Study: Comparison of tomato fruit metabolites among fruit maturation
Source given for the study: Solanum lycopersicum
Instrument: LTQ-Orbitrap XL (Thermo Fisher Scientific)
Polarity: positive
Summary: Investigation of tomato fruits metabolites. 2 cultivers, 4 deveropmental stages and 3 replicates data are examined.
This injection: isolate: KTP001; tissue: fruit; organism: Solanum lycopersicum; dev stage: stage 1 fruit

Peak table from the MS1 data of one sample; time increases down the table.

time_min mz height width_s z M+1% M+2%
11.14 110.060 3.3e4 20 - - -
11.17 225.076 9.5e4 13 - - -
11.17 404.155 5.6e4 13 - - -
11.17 578.357 3.4e4 25 - - -
11.20 225.149 1.7e5 16 1 15 -
11.20 129.139 6.9e4 17 - - -
11.20 578.333 3.6e4 17 - - -
11.23 203.223 2.1e5 17 1 13 -
11.23 151.112 2.0e5 17 1 12 -
11.23 207.138 1.8e5 19 1 11 -
11.23 195.065 1.6e5 16 1 12 -
11.23 177.055 7.0e4 15 - - -
11.23 432.259 5.4e4 17 - - -
11.23 357.118 3.9e4 16 - - -
11.26 102.090 3.5e4 24 - - -
11.29 199.283 7.0e4 18 - - -
11.29 181.122 5.1e4 55 - - -
11.29 374.145 3.6e4 17 - - -
11.29 578.513 3.3e4 34 - - -
11.32 394.244 5.7e4 13 - - -
11.32 434.238 5.4e4 26 - - -
11.32 578.614 3.3e4 21 - - -
11.32 187.133 3.1e4 20 - - -
11.35 400.218 1.2e5 10 1 11 -
11.35 169.662 8.4e4 11 - - -
11.35 193.071 7.6e4 13 - - -
11.35 274.201 7.3e4 15 - - -
11.35 178.175 6.4e4 13 - - -
11.35 327.060 5.8e4 11 - - -
11.35 151.097 3.8e4 20 - - -
11.35 578.299 3.2e4 13 - - -
11.39 161.149 4.7e4 10 - - -
11.42 411.162 4.5e4 15 - - -
11.45 389.181 1.9e5 13 1 21 -
11.45 407.210 1.1e5 24 - - -
11.45 209.117 9.7e4 24 1 14 -
11.45 191.107 5.6e4 13 - - -
11.48 464.213 4.2e4 10 - - -
11.52 578.477 3.2e4 12 - - -
11.55 684.235 3.4e4 15 - - -
11.58 307.165 7.6e4 15 - - -
11.58 327.042 6.1e4 14 - - -
11.58 474.176 4.8e4 12 - - -
11.58 578.204 3.6e4 23 - - -
11.61 232.191 1.4e5 14 1 13 -
11.61 246.170 4.2e4 30 - - -
11.61 578.148 4.1e4 10 - - -
11.61 225.112 3.7e4 21 - - -
11.61 213.112 3.2e4 97 - - -
11.64 225.149 2.3e5 14 1 15 -
11.64 189.127 2.2e5 14 1 16 -
11.64 207.138 1.3e5 12 1 11 -
11.64 404.228 9.2e4 14 1 24 -
11.64 293.117 3.8e4 12 - - -
11.64 423.180 3.6e4 12 - - -
11.68 369.191 3.4e4 14 - - -
11.71 290.150 5.1e4 15 - - -
11.74 276.217 7.7e4 21 - - -
11.74 230.175 3.5e4 13 - - -
11.77 359.170 3.4e4 11 - - -
11.80 197.117 4.5e4 81 - - -
11.87 905.256 5.3e4 13 1 52 -
11.87 578.611 3.1e4 13 - - -
11.90 440.148 6.6e4 11 - - -
11.90 388.254 4.6e4 19 - - -
11.90 288.181 4.1e4 51 - - -
11.93 327.056 5.0e4 21 - - -
11.93 578.262 3.1e4 32 3 92 -
11.96 325.139 3.5e4 9 - - -
11.99 487.192 5.2e4 9 - - -
11.99 235.175 4.4e4 8 - - -
11.99 245.138 4.0e4 26 - - -
11.99 340.103 3.2e4 15 - - -
12.02 225.076 4.3e4 15 - - -
12.02 209.154 3.6e4 13 - - -
12.05 199.278 6.6e4 51 - - -
12.05 320.243 4.9e4 13 - - -
12.09 357.118 3.2e4 11 - - -
12.12 252.087 8.3e4 17 - - -
12.12 274.201 6.2e4 17 - - -
12.12 235.184 5.8e4 45 - - -
12.12 177.055 5.5e4 13 - - -
12.12 235.177 4.9e4 17 - - -
12.12 339.107 4.7e4 11 - - -
12.12 206.081 4.1e4 17 - - -
12.15 199.279 6.1e4 13 - - -
12.15 199.096 3.1e4 26 - - -
12.18 540.229 1.1e5 15 1 22 -
12.18 361.149 7.1e4 10 - - -
12.18 327.042 5.4e4 17 - - -
12.21 327.047 3.4e4 13 - - -
12.21 578.072 3.3e4 17 - - -
12.31 773.214 1.3e5 11 1 31 -
12.34 211.133 7.6e4 32 - - -
12.34 384.223 6.2e4 11 - - -
12.34 578.083 4.6e4 7 - - -
12.34 413.207 4.5e4 9 - - -
12.34 219.149 4.5e4 11 - - -
12.34 199.276 3.5e4 61 - - -
12.37 229.143 1.5e5 21 1 13 -
12.37 205.143 8.3e4 11 - - -
12.37 408.223 7.5e4 23 - - -
12.37 527.286 4.2e4 15 - - -
12.40 336.155 7.8e4 15 2 42 -
12.40 578.428 3.9e4 13 - - -
12.43 199.280 5.8e4 7 - - -
12.43 596.219 4.7e4 9 - - -
12.46 712.230 8.1e4 15 1 43 -
12.46 327.064 5.0e4 13 - - -
12.46 484.200 4.4e4 11 - - -
12.49 464.176 1.4e5 13 1 25 -
12.49 295.102 7.8e4 11 - - -
12.49 153.055 4.7e4 13 - - -
12.49 578.345 4.0e4 13 - - -
12.49 312.228 3.3e4 9 - - -
12.53 199.278 6.9e4 40 - - -
12.59 578.235 3.1e4 13 - - -
12.62 675.320 1.6e5 11 1 34 -
12.62 201.112 6.5e4 15 - - -
12.62 525.218 5.2e4 11 - - -
12.62 578.126 4.5e4 15 - - -
12.62 578.075 3.8e4 13 - - -
12.62 578.086 3.3e4 11 - - -
12.62 578.222 3.3e4 24 - - -
12.65 188.128 5.4e4 15 - - -
12.65 170.118 5.1e4 11 - - -
12.65 363.165 4.0e4 11 - - -
12.65 578.186 3.8e4 9 - - -
12.68 327.042 4.3e4 11 - - -
12.72 668.240 8.3e4 13 1 31 -
12.72 285.133 3.3e4 15 - - -
12.81 578.210 3.4e4 28 - - -
12.84 318.227 4.0e4 55 - - -
12.84 578.175 3.3e4 26 - - -
12.84 548.234 3.1e4 11 - - -
12.87 327.069 4.0e4 17 - - -
12.87 811.418 3.5e4 26 - - -
12.87 147.044 3.4e4 11 - - -
12.87 236.092 3.2e4 28 - - -
12.90 339.107 6.4e4 19 1 29 -
12.93 172.133 7.7e4 28 - - -
12.93 282.097 5.0e4 13 - - -
12.93 327.059 5.0e4 25 - - -
12.93 578.115 3.1e4 15 - - -
13.00 207.102 6.0e4 13 - - -
13.00 327.063 4.0e4 13 - - -
13.00 369.118 3.5e4 17 - - -
13.00 578.166 3.4e4 30 - - -
13.03 207.065 4.2e4 13 - - -
13.03 387.128 3.1e4 11 - - -
13.06 452.249 4.4e4 11 - - -
13.06 578.056 4.0e4 21 - - -
13.09 357.118 4.8e4 11 - - -
13.09 177.055 4.5e4 11 - - -
13.12 412.218 7.1e4 11 - - -
13.12 290.196 6.7e4 32 - - -
13.12 264.147 6.2e4 11 - - -
13.12 693.235 5.4e4 15 - - -
13.15 327.053 6.4e4 15 - - -
13.15 199.274 6.4e4 17 - - -
13.15 506.223 4.0e4 9 - - -
13.15 578.001 3.1e4 68 - - -
13.18 577.889 5.3e4 11 - - -
13.18 337.187 4.5e4 11 - - -
13.18 577.919 3.8e4 8 - - -
13.18 577.817 3.2e4 17 - - -
13.22 145.050 2.1e5 28 - - -
13.28 474.176 1.0e5 12 1 35 -
13.28 199.275 8.4e4 31 - - -
13.28 327.046 5.2e4 17 - - -
13.28 577.868 4.6e4 29 - - -
13.28 577.901 3.6e4 15 - - -
13.28 577.975 3.4e4 49 - - -
13.28 434.202 3.1e4 12 - - -
13.31 492.186 6.0e4 13 - - -
13.31 368.155 3.4e4 12 - - -
13.31 110.060 3.3e4 61 - - -
13.35 432.280 4.4e4 15 - - -
13.41 437.202 1.0e5 10 - - -
13.44 258.170 2.0e5 21 1 11 -
13.44 153.127 1.4e5 13 - - -
13.44 419.191 1.2e5 11 1 23 -
13.44 416.373 3.2e4 42 - - -
13.47 420.223 1.5e5 21 1 25 -
13.47 240.159 1.3e5 21 1 15 -
13.47 232.191 1.2e5 10 - - -
13.47 321.192 3.5e4 13 - - -
13.51 235.176 5.8e4 23 - - -
13.51 201.008 5.2e4 102 - - -
13.51 578.263 3.4e4 21 - - -
13.54 327.064 5.7e4 17 - - -
13.54 285.158 3.2e4 11 - - -
13.57 199.180 7.8e4 514 - - -
13.57 578.050 4.9e4 9 - - -
13.57 327.058 4.9e4 11 - - -
13.57 578.027 3.3e4 30 - - -
13.60 199.276 6.6e4 42 - - -
13.60 578.105 3.8e4 25 - - -
13.60 197.081 3.8e4 19 - - -
13.60 578.133 3.7e4 26 - - -
13.63 578.122 4.2e4 26 - - -
13.69 327.049 5.2e4 15 - - -
13.69 577.828 3.8e4 19 - - -
13.82 327.045 6.0e4 11 - - -
13.82 577.968 3.6e4 15 - - -
13.88 327.057 4.9e4 13 - - -
13.88 207.065 4.3e4 13 - - -
13.95 135.117 1.7e5 11 1 8 -
13.95 153.127 1.2e5 15 1 13 -
13.95 333.191 5.0e4 13 - - -
13.95 137.096 4.9e4 36 - - -
13.95 473.202 4.7e4 11 - - -
13.95 315.180 4.5e4 13 - - -
13.95 350.217 4.5e4 17 - - -
13.98 374.144 1.1e5 13 1 17 -
13.98 107.086 1.0e5 11 - - -
13.98 207.138 8.4e4 11 - - -
13.98 327.062 5.5e4 8 - - -
13.98 404.228 4.0e4 13 - - -
14.01 387.201 1.7e5 13 1 15 -
14.01 225.149 1.4e5 11 1 12 -
14.07 327.044 5.5e4 15 - - -
14.11 207.102 4.5e4 13 - - -
14.11 615.241 3.7e4 10 - - -
14.11 324.144 3.4e4 12 - - -
14.14 422.202 1.7e5 13 1 20 -
14.14 243.123 1.3e5 13 1 14 -
14.14 430.255 8.6e4 17 1 23 -
14.14 225.112 7.2e4 15 - - -
14.14 335.184 4.4e4 12 - - -
14.17 369.118 2.2e5 13 1 15 -
14.17 177.055 1.2e5 13 - - -
14.17 556.204 4.8e4 8 - - -
14.17 235.175 3.5e4 40 - - -
14.27 789.209 4.7e4 11 - - -
14.30 682.256 4.4e4 11 - - -
14.33 189.127 3.7e4 11 - - -
14.36 199.271 6.4e4 11 - - -
14.36 490.228 4.2e4 10 - - -
14.39 456.186 2.3e5 9 1 17 -
14.39 473.213 2.2e5 13 1 24 -
14.39 629.257 5.6e4 11 1 34 -
14.39 235.184 5.2e4 13 - - -
14.39 578.153 4.3e4 23 - - -
14.39 102.093 3.7e4 25 - - -
14.39 578.060 3.4e4 29 - - -
14.43 327.054 3.3e4 15 - - -
14.46 578.215 3.9e4 44 - - -
14.49 578.017 5.2e4 34 - - -
14.49 578.104 3.5e4 34 - - -
14.52 199.274 7.2e4 17 - - -
14.52 578.378 3.4e4 8 - - -
14.55 479.202 6.3e4 11 - - -
14.55 476.306 4.8e4 13 - - -
14.55 327.063 4.2e4 9 - - -
14.62 578.308 5.1e4 9 - - -
14.68 327.052 5.3e4 8 - - -
14.71 327.042 4.5e4 13 - - -
14.71 273.087 4.2e4 15 - - -
14.71 578.127 3.8e4 10 - - -
14.77 578.184 4.4e4 29 - - -
14.81 447.222 3.9e4 10 - - -
14.81 482.260 3.6e4 10 - - -
14.84 163.133 1.6e5 46 1 12 -
14.84 177.055 5.0e4 13 - - -
14.84 578.317 4.6e4 15 - - -
14.84 107.070 4.1e4 27 - - -
14.87 369.118 6.3e4 11 - - -
14.87 327.061 5.8e4 25 - - -
14.87 578.448 4.0e4 12 - - -
14.87 108.044 3.2e4 23 - - -
14.90 181.086 8.8e4 13 - - -
14.90 343.139 3.7e4 12 - - -
14.90 235.185 3.2e4 17 - - -
14.93 361.149 2.1e5 12 1 15 -
14.93 199.097 1.9e5 15 1 13 -
14.93 378.176 1.0e5 12 1 17 -
14.93 419.170 5.2e4 12 1 22 -
14.93 256.078 4.2e4 12 - - -
14.93 123.117 3.9e4 13 - - -
14.93 465.281 3.6e4 21 - - -
14.97 455.191 2.0e5 13 1 19 -
14.97 437.181 8.3e4 13 1 31 -
14.97 249.060 8.0e4 12 - - -
14.97 163.075 4.6e4 17 - - -
14.97 578.398 4.3e4 19 - - -
14.97 518.260 3.5e4 15 - - -
14.97 527.121 3.2e4 12 - - -
14.97 578.338 3.1e4 27 - - -
15.00 495.183 3.4e4 23 - - -
15.00 199.263 3.1e4 15 - - -
15.03 199.265 6.0e4 25 - - -
15.06 104.071 4.1e4 45 - - -
15.13 399.140 3.3e4 12 - - -
15.19 207.138 1.3e5 11 1 16 -
15.25 199.270 5.4e4 20 - - -
15.25 212.164 3.8e4 9 - - -
15.29 630.277 3.2e4 13 - - -
15.32 327.065 5.5e4 22 - - -
15.32 320.186 5.3e4 13 - - -
15.32 578.172 3.9e4 22 - - -
15.32 578.232 3.9e4 20 - - -
15.32 578.255 3.4e4 9 - - -
15.35 250.191 5.3e4 9 - - -
15.38 223.133 3.5e4 15 - - -
15.40 364.196 3.5e4 13 - - -
15.40 235.175 3.4e4 47 - - -
15.40 121.101 3.4e4 26 - - -
15.40 195.138 3.2e4 18 - - -
15.43 199.267 9.3e4 28 - - -
15.43 378.176 6.1e4 13 - - -
15.43 241.143 5.6e4 15 - - -
15.43 578.183 5.6e4 18 - - -
15.43 327.084 5.4e4 7 - - -
15.43 172.153 4.9e4 22 - - -
15.43 578.147 4.5e4 9 - - -
15.43 190.059 4.0e4 49 - - -
15.43 578.108 4.0e4 26 - - -
15.43 578.132 4.0e4 11 - - -
15.43 167.107 3.8e4 28 - - -
15.43 578.197 3.7e4 13 - - -
15.43 190.068 3.5e4 232 - - -
15.43 190.045 3.4e4 55 - - -
15.46 627.156 3.4e4 7 - - -
15.50 327.074 6.3e4 13 - - -
15.50 578.041 3.6e4 24 - - -
15.50 578.117 3.5e4 17 - - -
15.56 199.263 6.4e4 18 - - -
15.56 433.170 4.2e4 11 - - -
15.56 199.261 3.9e4 8 - - -
15.59 245.138 6.3e4 13 - - -
15.59 578.033 3.4e4 13 - - -
15.65 380.191 1.4e5 11 1 18 -
15.65 183.102 1.3e5 15 1 11 -
15.65 201.112 1.3e5 15 - - -
15.65 520.333 4.4e4 10 - - -
15.65 363.165 3.6e4 11 - - -
15.65 165.091 3.1e4 21 - - -
15.75 199.180 6.3e4 19 - - -
15.78 199.260 7.1e4 12 - - -
15.78 327.068 5.2e4 12 - - -
15.78 578.377 4.2e4 15 - - -
15.81 578.270 3.3e4 10 - - -
15.81 578.240 3.2e4 30 - - -
15.85 327.060 6.3e4 27 - - -
15.85 578.171 4.9e4 13 - - -
15.88 199.257 6.3e4 24 - - -
15.91 199.255 5.3e4 10 - - -
16.00 289.165 3.6e4 18 - - -
16.03 327.051 5.0e4 16 - - -
16.03 468.244 4.5e4 13 - - -
16.09 145.050 2.3e5 406 - - -
16.09 468.205 4.0e4 10 - - -
16.09 190.058 3.2e4 11 - - -
16.12 265.143 1.2e5 14 - - -
16.15 250.191 1.6e5 14 1 17 -
16.15 430.171 5.1e4 12 - - -
16.18 400.244 9.8e4 12 1 19 -
16.18 235.184 4.1e4 53 - - -
16.18 269.199 3.9e4 14 - - -
16.18 413.144 3.2e4 7 - - -
16.18 235.175 3.1e4 30 - - -
16.20 199.261 6.0e4 15 - - -
16.20 689.335 5.5e4 10 - - -
16.23 327.037 5.4e4 7 - - -
16.26 190.060 3.2e4 46 - - -
16.26 190.061 3.1e4 187 - - -
16.29 199.264 5.9e4 11 - - -
16.29 424.218 4.2e4 11 - - -
16.29 577.904 4.1e4 14 - - -
16.29 303.090 3.8e4 9 - - -
16.29 190.064 3.4e4 49 - - -
16.32 597.181 3.8e4 13 - - -
16.32 567.350 3.7e4 13 - - -
16.35 577.985 4.5e4 23 - - -
16.35 148.639 4.3e4 15 - - -
16.35 140.125 3.8e4 9 - - -
16.42 577.874 4.0e4 22 - - -
16.54 627.383 5.4e4 13 - - -
16.54 533.259 3.1e4 21 - - -
16.60 348.186 1.0e5 13 2 43 -
16.60 110.060 5.0e4 19 - - -
16.60 578.292 4.5e4 11 - - -
16.60 578.233 4.3e4 19 - - -
16.60 253.143 3.5e4 74 - - -
16.60 302.233 3.2e4 11 - - -
16.63 465.103 6.0e4 11 - - -
16.63 327.066 5.7e4 17 - - -
16.63 578.253 4.4e4 24 - - -
16.66 199.266 6.8e4 19 - - -
16.66 578.064 3.6e4 17 - - -
16.76 348.274 9.6e4 10 1 26 -
16.79 199.181 8.4e4 167 - - -
16.79 578.393 4.3e4 6 - - -
16.85 199.264 6.7e4 22 - - -
16.88 327.062 5.3e4 20 - - -
16.94 304.248 1.7e5 20 1 18 -
16.94 538.228 6.5e4 11 1 26 -
16.94 503.191 3.8e4 9 - - -
16.97 446.181 3.5e4 11 - - -
